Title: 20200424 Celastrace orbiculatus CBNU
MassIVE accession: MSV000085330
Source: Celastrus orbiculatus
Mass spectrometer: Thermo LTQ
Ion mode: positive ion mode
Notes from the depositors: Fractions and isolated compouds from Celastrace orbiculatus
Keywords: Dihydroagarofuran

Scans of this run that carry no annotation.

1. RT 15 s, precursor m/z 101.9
99.2:10; 90.3:100; 81.4:72

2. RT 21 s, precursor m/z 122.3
122.1:2; 110.7:21; 109.8:12; 104.9:7; 101.8:100; 80.8:6; 78.8:4

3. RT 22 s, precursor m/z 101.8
99.2:10; 98.1:3; 90.3:100; 89.4:6; 81.3:79; 80.3:3

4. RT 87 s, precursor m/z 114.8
103.3:23; 102.4:16; 96.9:100; 95.9:7; 94.3:22; 93.6:11; 86.9:7; 85.9:3; 82.9:10; 73.8:7; 72.9:9; 70.9:4; 68.9:13; 58.8:2; 56.8:3; 54.9:2

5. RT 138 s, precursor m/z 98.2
98.4:77; 89.2:100

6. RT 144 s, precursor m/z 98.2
98.1:100; 89.4:51; 88.8:18

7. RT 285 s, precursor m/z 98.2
98.3:100; 89.4:65; 88.8:19

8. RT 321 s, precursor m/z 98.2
98.2:100; 89.4:87; 88.8:19

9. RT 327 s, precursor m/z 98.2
98.3:100; 89.3:96

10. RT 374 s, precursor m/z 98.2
98.2:100; 89.4:69; 88.8:22

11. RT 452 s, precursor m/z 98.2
98.2:100; 89.4:87; 88.8:13

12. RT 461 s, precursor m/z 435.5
418.4:5; 417.4:30; 337.3:11; 336.2:100; 309.4:3; 228.2:4; 227.2:7; 226.2:51; 210.1:13; 209.1:17

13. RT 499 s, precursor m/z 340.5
332.5:6; 331.5:94; 277.8:3; 276.9:100; 268.0:3; 228.1:11; 227.1:25; 211.2:3; 210.2:38; 209.2:9

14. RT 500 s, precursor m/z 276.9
267.8:4; 228.2:3; 227.3:100; 213.1:4; 211.1:6; 210.1:65; 100.0:2

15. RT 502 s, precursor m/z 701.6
701.6:100; 684.7:10; 683.6:12; 658.7:1; 657.6:2; 592.7:1; 591.7:1; 458.4:1; 457.5:2

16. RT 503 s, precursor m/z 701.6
701.6:100; 684.7:5; 683.6:11; 658.7:1; 657.7:2; 592.7:1; 591.7:1; 493.6:1; 458.5:1; 457.5:2

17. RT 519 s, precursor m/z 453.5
445.5:6; 444.6:100; 436.2:2; 435.4:5; 390.1:25; 381.1:3; 341.0:3; 340.3:9; 337.3:6; 276.8:3; 227.2:3; 210.1:6

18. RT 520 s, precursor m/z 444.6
436.5:9; 435.6:100; 395.5:9; 394.8:23; 385.8:4; 382.0:4; 381.1:19; 340.1:4; 337.3:8; 336.2:15; 331.5:13; 326.4:3; 227.2:5; 226.2:12; 210.2:11; 209.2:6

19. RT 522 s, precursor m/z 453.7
445.5:9; 444.6:100; 435.6:5; 390.1:22; 381.2:3; 340.4:11; 337.3:8; 276.8:4; 227.1:3; 210.0:6

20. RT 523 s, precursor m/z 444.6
436.5:11; 435.6:100; 395.9:2; 395.0:30; 385.9:4; 381.0:20; 340.0:4; 337.3:10; 336.3:15; 332.3:2; 331.4:17; 326.3:3; 276.5:3; 267.9:2; 228.2:3; 227.2:5; 226.1:12; 210.1:11; 209.2:5; 182.1:3

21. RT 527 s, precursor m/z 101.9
101.8:3; 99.1:10; 90.3:100; 81.4:72

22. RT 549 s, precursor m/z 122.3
110.8:15; 110.0:11; 104.9:5; 101.9:100; 101.3:7; 80.9:6; 78.8:4

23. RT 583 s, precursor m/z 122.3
110.7:24; 109.9:7; 104.8:5; 101.9:100; 101.3:11; 80.8:6; 78.9:5

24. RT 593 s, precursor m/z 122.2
110.8:14; 110.1:12; 104.9:10; 101.9:100; 100.9:6; 80.8:12; 78.8:6

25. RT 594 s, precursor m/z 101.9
99.2:13; 90.3:100; 81.4:92

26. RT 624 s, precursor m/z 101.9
101.9:3; 99.2:10; 90.3:100; 81.4:71

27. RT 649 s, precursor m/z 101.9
99.2:11; 90.3:100; 81.4:83

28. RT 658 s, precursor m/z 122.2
110.7:20; 110.0:10; 104.9:7; 101.9:100; 100.9:6; 80.8:10; 78.9:8

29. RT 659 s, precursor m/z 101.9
101.9:3; 99.2:11; 90.3:100; 81.3:77

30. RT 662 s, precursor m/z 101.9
99.2:11; 90.3:100; 81.4:81

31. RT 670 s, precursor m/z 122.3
110.8:19; 110.1:10; 104.9:5; 101.8:100; 80.8:7; 78.9:4

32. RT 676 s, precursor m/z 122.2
110.6:20; 109.6:4; 104.8:9; 101.9:100; 80.8:10; 78.9:6

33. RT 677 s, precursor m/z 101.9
101.8:2; 99.2:11; 90.3:100; 81.3:70

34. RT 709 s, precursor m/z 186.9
163.8:23; 159.0:2; 145.8:100; 142.9:39; 140.9:5; 135.9:5; 124.8:52; 114.8:54; 96.8:22

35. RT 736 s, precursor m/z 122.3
110.8:14; 110.1:12; 104.9:5; 101.9:100; 80.8:5; 78.9:3

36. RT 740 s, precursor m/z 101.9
102.0:3; 99.1:13; 90.3:100; 81.4:87

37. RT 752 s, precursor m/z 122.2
110.7:21; 110.0:11; 104.8:8; 101.9:100; 100.8:4; 80.8:9; 78.9:5

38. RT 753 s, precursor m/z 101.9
101.8:3; 99.1:11; 90.3:100; 81.4:92

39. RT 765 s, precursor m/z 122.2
110.7:22; 110.1:9; 104.9:9; 101.8:100; 100.9:4; 93.9:3; 80.8:13; 78.8:6

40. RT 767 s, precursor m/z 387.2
369.1:37; 281.2:100; 265.1:31; 263.1:63; 245.2:16; 233.1:21; 214.7:4; 203.0:4; 157.1:3; 144.9:10; 137.0:6; 126.9:33; 118.9:23
